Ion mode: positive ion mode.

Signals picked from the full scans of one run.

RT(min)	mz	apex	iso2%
6.63	155.002	3.1e1	-
6.63	711.380	1.3e1	-
6.64	315.242	3.6e1	-
6.64	765.403	1.8e1	-
6.64	283.252	1.0e1	-
6.65	567.324	5.1e1	-
6.65	729.368	3.2e1	-
6.65	159.969	1.4e1	-
6.66	143.962	1.3e1	-
6.68	158.003	1.7e1	-
6.70	139.993	1.4e1	-
6.71	114.077	1.2e1	-
6.73	110.021	2.6e1	-
6.73	317.256	2.5e1	-
6.73	114.974	1.1e1	-
6.73	169.982	1.0e1	-
6.75	158.007	1.6e1	-
6.76	115.965	1.5e1	-
6.76	111.987	1.6e1	-
6.77	201.016	1.5e1	-
6.80	115.971	1.4e1	-
6.81	102.094	2.5e1	-
6.81	112.959	1.2e1	-
6.82	285.175	5.9e1	-
6.82	158.012	1.8e1	-
6.82	267.159	1.6e1	-
6.82	925.255	1.2e1	-
6.83	159.967	1.3e1	-
6.84	201.012	2.3e1	-
6.85	100.511	2.0e1	-
6.85	111.524	1.3e1	-
6.93	143.963	1.5e1	-
6.93	158.012	1.2e1	-
6.95	519.248	1.2e1	-
6.96	130.971	5.0e1	-
6.96	186.965	4.2e1	-
6.96	563.293	2.0e1	-
6.97	201.010	2.3e1	-
6.97	185.987	1.7e1	-
6.97	315.244	1.1e1	-
6.98	115.967	1.8e1	-
6.98	112.962	1.5e1	-
6.98	128.956	4.6e1	-
6.98	631.154	1.1e1	-
6.99	211.141	2.3e1	-
6.99	498.160	1.9e1	-
7.00	102.095	1.9e1	-
7.01	100.510	2.1e1	-
7.01	821.280	1.2e1	-
7.02	581.291	1.4e1	-
7.03	616.300	1.7e1	-
7.03	143.968	1.3e1	-
7.04	557.177	3.1e1	-
7.04	139.994	1.9e1	-
7.04	715.077	1.3e1	-
7.04	509.154	1.3e1	-
7.07	114.971	1.7e1	-
7.08	646.300	1.2e1	-
7.09	330.078	1.8e1	-
7.09	602.348	1.7e1	-
7.10	362.144	1.8e1	-
7.11	107.083	1.3e1	-
7.12	681.432	4.5e1	-
7.12	712.221	3.5e1	-
7.13	360.279	6.1e1	-
7.13	387.152	3.2e1	-
7.13	172.002	1.3e1	-
7.14	307.095	4.9e1	-
7.14	679.446	3.2e1	-
7.14	295.225	2.1e1	-
7.15	367.193	3.4e1	-
7.15	692.372	2.3e1	-
7.16	267.073	3.7e1	-
7.17	362.151	1.8e1	-
7.17	328.263	1.1e1	-
7.18	213.152	5.4e1	-
7.18	346.266	5.3e1	-
7.18	709.381	2.8e1	-
7.18	585.422	1.8e1	-
7.18	813.304	1.8e1	-
7.19	505.364	5.7e1	-
7.19	311.227	4.9e1	-
7.19	133.108	2.7e1	-
7.19	680.444	2.7e1	-
7.19	695.409	2.5e1	-
7.19	693.351	1.6e1	-
7.19	328.248	1.4e1	-
7.20	213.158	6.0e1	-
7.20	177.134	5.0e1	-
7.20	159.121	4.8e1	-
7.20	387.156	3.7e1	-
7.20	1091.509	3.4e1	-
7.20	133.103	3.3e1	-
7.20	135.122	3.0e1	-
7.20	594.292	2.5e1	-
7.20	1093.522	2.3e1	-
7.20	107.087	1.5e1	-
7.20	1095.522	1.4e1	-
7.21	558.186	1.1e1	-
7.23	115.968	2.6e1	-
7.23	616.292	1.7e1	-
7.25	186.963	3.0e1	-
7.26	184.990	2.0e1	-
7.26	158.006	2.1e1	-
7.27	528.169	4.7e1	-
7.27	111.521	1.4e1	-
7.29	110.020	2.1e1	-
7.29	145.939	1.2e1	-
7.31	241.892	1.4e1	-
7.32	130.971	5.4e1	-
7.32	659.145	1.4e1	-
7.33	102.093	2.4e1	-
7.33	185.990	1.6e1	-
7.34	128.956	4.5e1	-
7.35	172.001	1.8e1	-
7.36	182.987	2.2e1	-
7.36	241.898	1.4e1	-
7.37	186.964	4.0e1	-
7.37	112.960	1.4e1	-
7.37	130.009	1.0e1	-
7.42	432.119	1.1e1	-
7.43	115.968	1.5e1	-
7.45	169.984	1.5e1	-
7.45	111.983	1.3e1	-
7.46	154.998	3.7e1	-
7.48	201.014	2.6e1	-
7.48	323.091	5.0e1	-
7.48	112.019	4.0e1	-
7.48	324.092	2.2e1	-
7.48	185.988	1.6e1	-
7.49	238.077	3.0e1	-
7.49	186.960	2.8e1	-
7.49	112.964	1.6e1	-
7.50	110.021	2.3e1	-
7.50	287.062	1.1e1	-
7.53	683.479	4.8e1	-
7.53	710.396	1.5e1	-
7.54	1100.560	2.6e1	-
7.54	133.105	2.6e1	-
7.55	354.250	5.2e1	-
7.55	185.992	1.4e1	-
7.55	723.413	1.4e1	-
7.56	426.177	3.7e1	-
7.56	211.140	2.5e1	-
7.56	489.371	2.4e1	-
7.56	308.097	2.2e1	-
7.56	125.102	1.5e1	-
7.57	196.144	4.1e1	-
7.57	367.160	3.7e1	-
7.57	617.300	2.4e1	-
7.57	285.079	2.3e1	-
7.57	721.409	2.0e1	-
7.57	123.122	1.5e1	-
7.57	183.147	1.2e1	-
7.58	389.171	3.6e1	-
7.60	102.096	2.1e1	-
7.60	182.991	1.6e1	-
7.60	384.174	1.5e1	-
7.60	661.500	1.3e1	-
7.62	607.452	2.1e1	-
7.63	278.227	5.8e1	-
7.63	177.132	5.6e1	-
7.63	159.123	5.3e1	-
7.63	712.417	4.3e1	-
7.63	121.106	2.7e1	-
7.63	388.186	2.0e1	-
7.63	1101.571	2.0e1	-
7.63	155.106	1.4e1	-
7.63	1099.562	1.3e1	-
7.64	685.458	5.6e1	-
7.64	159.119	5.5e1	-
7.64	712.404	4.4e1	-
7.64	489.360	3.8e1	-
7.64	596.322	3.7e1	-
7.64	196.147	5.9e1	-
7.64	348.282	5.7e1	-
7.64	720.411	5.0e1	-
7.64	362.304	4.9e1	-
7.64	1097.557	4.1e1	-
7.64	713.421	3.8e1	-
7.64	167.149	3.4e1	-
7.64	597.321	2.7e1	-
7.64	710.424	2.2e1	-
7.64	779.319	1.9e1	-
7.65	133.106	5.4e1	-
7.65	135.119	4.3e1	-
7.65	268.083	3.3e1	-
7.65	1100.583	3.0e1	-
7.65	427.185	1.2e1	-
7.66	603.326	4.2e1	-
7.66	552.349	3.4e1	-
7.66	865.396	1.6e1	-
7.66	310.100	1.1e1	-
7.67	137.098	1.1e1	-
7.68	239.067	2.0e1	-
7.69	155.002	3.2e1	-
7.70	538.152	1.4e1	-
7.70	114.977	1.1e1	-
7.71	115.078	1.4e1	-
7.72	137.138	3.1e1	-
7.72	237.154	2.2e1	-
7.72	309.109	2.0e1	-
7.72	110.019	1.8e1	-
7.73	453.290	3.5e1	-
7.73	270.086	3.0e1	-
7.73	750.317	2.6e1	-
7.73	599.332	2.1e1	-
7.73	105.073	1.8e1	-
7.73	109.101	1.2e1	-
7.74	119.088	4.3e1	-
7.74	467.275	1.5e1	-
7.75	452.228	1.5e1	-
7.76	111.522	1.4e1	-
7.77	510.281	1.6e1	-
7.77	114.074	1.4e1	-
7.79	552.339	4.1e1	-
7.79	185.991	1.3e1	-
7.80	201.013	2.8e1	-
7.80	100.512	2.5e1	-
7.80	115.968	1.9e1	-
7.80	169.983	1.7e1	-
7.82	186.962	3.5e1	-
7.82	143.964	1.4e1	-
7.83	184.988	1.7e1	-
7.83	102.018	1.1e1	-
7.84	241.891	1.5e1	-
7.85	602.368	2.5e1	-
7.86	158.008	1.8e1	-
7.87	111.985	1.8e1	-
7.87	130.013	1.1e1	-
7.88	283.247	4.1e1	-
7.88	284.253	1.7e1	-
7.89	257.233	5.2e1	-
7.89	110.023	2.8e1	-
7.89	553.336	1.6e1	-
7.89	231.061	1.3e1	-
7.90	299.246	2.5e1	-
7.90	682.300	1.9e1	-
7.91	565.298	2.4e1	-
7.91	529.277	2.1e1	-
7.91	532.308	2.8e1	-
7.91	102.091	1.9e1	-
7.92	552.330	2.9e1	-
7.92	112.964	1.3e1	-
7.92	620.242	1.1e1	-
7.93	155.003	3.4e1	-
7.93	513.294	3.0e1	-
7.93	511.279	1.9e1	-
7.93	566.323	1.2e1	-
7.93	145.945	1.2e1	-
7.94	169.983	1.3e1	-
7.96	607.314	4.5e1	-
7.96	583.327	1.3e1	-
7.97	511.260	1.9e1	-
7.97	159.967	1.8e1	-
7.97	608.309	2.0e1	-
7.98	249.061	1.8e1	-
7.98	605.288	1.6e1	-
7.99	485.290	3.5e1	-
7.99	623.281	1.3e1	-
7.99	449.261	1.1e1	-
8.00	505.285	3.8e1	-
8.00	680.275	2.7e1	-
8.01	636.240	4.3e1	-
8.01	569.328	2.6e1	-
8.01	609.300	1.7e1	-
8.02	640.267	2.9e1	-
8.02	143.968	1.7e1	-
8.02	102.096	1.6e1	-
8.02	283.251	5.3e1	-
8.02	547.301	4.1e1	-
8.02	565.307	3.5e1	-
8.02	641.260	3.0e1	-
8.02	112.518	1.2e1	-
8.03	513.289	3.6e1	-
8.03	185.989	2.1e1	-
8.03	241.895	1.6e1	-
8.03	313.122	1.3e1	-
8.04	299.247	4.4e1	-
8.04	548.295	3.2e1	-
8.04	154.999	2.9e1	-
8.06	111.983	2.2e1	-
8.06	139.990	1.7e1	-
8.07	143.964	1.4e1	-
8.08	128.955	4.9e1	-
8.08	182.986	2.8e1	-
8.08	114.975	1.3e1	-
8.09	201.011	2.6e1	-
8.09	100.510	2.4e1	-
8.11	241.888	1.9e1	-
8.13	110.020	3.2e1	-
8.13	182.984	2.2e1	-
8.13	679.274	1.3e1	-
8.14	154.999	3.5e1	-
8.14	159.967	1.7e1	-
8.16	149.026	1.8e1	-
8.17	155.004	3.4e1	-
8.18	186.963	4.3e1	-
8.18	158.007	1.8e1	-
8.18	139.985	1.6e1	-
8.20	143.962	2.4e1	-
8.21	111.984	2.0e1	-
8.21	111.521	1.4e1	-
8.25	130.970	5.4e1	-
8.25	139.993	1.7e1	-
8.26	171.998	1.4e1	-
8.27	115.970	2.6e1	-
8.27	201.018	2.4e1	-
8.27	184.987	1.9e1	-
8.28	186.960	4.7e1	-
8.28	112.962	1.4e1	-
8.30	228.202	4.1e1	-
8.30	102.095	2.1e1	-
8.31	155.000	3.1e1	-
8.31	241.891	2.1e1	-
8.32	111.523	1.2e1	-
8.33	449.257	1.2e1	-
8.35	130.973	4.8e1	-
8.35	139.998	1.1e1	-
8.36	111.985	2.2e1	-
8.37	115.969	2.1e1	-
8.38	186.963	3.8e1	-
8.38	158.003	1.4e1	-
8.39	485.301	1.3e1	-
8.41	100.510	3.1e1	-
8.41	142.967	1.2e1	-
8.42	159.973	1.8e1	-
8.43	102.095	2.4e1	-
8.44	265.112	2.4e1	-
8.44	241.886	1.7e1	-
8.45	139.989	2.5e1	-
8.47	223.073	3.1e1	-
8.47	182.987	2.7e1	-
8.48	185.991	2.3e1	-
8.51	111.524	1.2e1	-
8.52	115.970	2.4e1	-
8.54	258.892	1.5e1	-
8.54	114.975	1.1e1	-
8.56	111.520	1.6e1	-
8.56	158.011	1.1e1	-
8.58	201.013	2.5e1	-
8.58	241.894	1.8e1	-
8.60	265.112	5.2e1	-
8.60	113.065	2.8e1	-
8.61	182.990	3.0e1	-
8.63	115.966	1.7e1	-
8.63	114.970	1.7e1	-
8.63	169.981	1.6e1	-
8.63	185.990	1.5e1	-
8.63	113.059	1.1e1	-
8.65	137.990	1.3e1	-
8.66	186.962	4.4e1	-
8.67	171.997	1.5e1	-
8.67	159.971	1.4e1	-
8.68	201.013	2.8e1	-
8.69	113.061	1.6e1	-
8.70	145.933	1.0e1	-
8.71	114.976	1.2e1	-
8.72	158.011	1.4e1	-
8.73	110.021	2.8e1	-
8.74	155.003	3.8e1	-
8.74	265.108	3.6e1	-
8.74	112.966	1.1e1	-
8.75	111.520	1.7e1	-
8.75	143.959	1.4e1	-
8.79	128.956	5.6e1	-
8.80	158.005	1.5e1	-
8.81	110.018	2.8e1	-
8.81	102.094	1.7e1	-
8.82	155.000	3.8e1	-
8.82	111.986	2.2e1	-
8.82	536.357	1.7e1	-
8.86	186.963	4.1e1	-
8.86	201.011	2.5e1	-
8.89	241.888	2.4e1	-
8.89	112.964	1.4e1	-
8.89	337.272	1.2e1	-
8.90	111.521	1.8e1	-
8.91	142.963	1.1e1	-
8.92	110.020	2.9e1	-
8.93	291.204	1.6e1	-
8.95	145.937	1.3e1	-
8.95	130.971	3.9e1	-
8.95	143.966	1.8e1	-
8.95	112.521	1.0e1	-
8.96	182.986	2.9e1	-
8.96	112.961	1.9e1	-
8.99	185.989	1.9e1	-
8.99	140.998	1.1e1	-
9.01	102.093	1.7e1	-
9.01	169.979	1.3e1	-
9.01	476.269	1.3e1	-
9.02	288.295	1.7e1	-
9.02	388.522	1.1e1	-
9.02	165.986	1.0e1	-
9.03	433.253	5.3e1	-
9.03	113.017	1.3e1	-
9.05	791.399	3.8e1	-
9.05	111.987	2.0e1	-
9.05	158.008	1.9e1	-
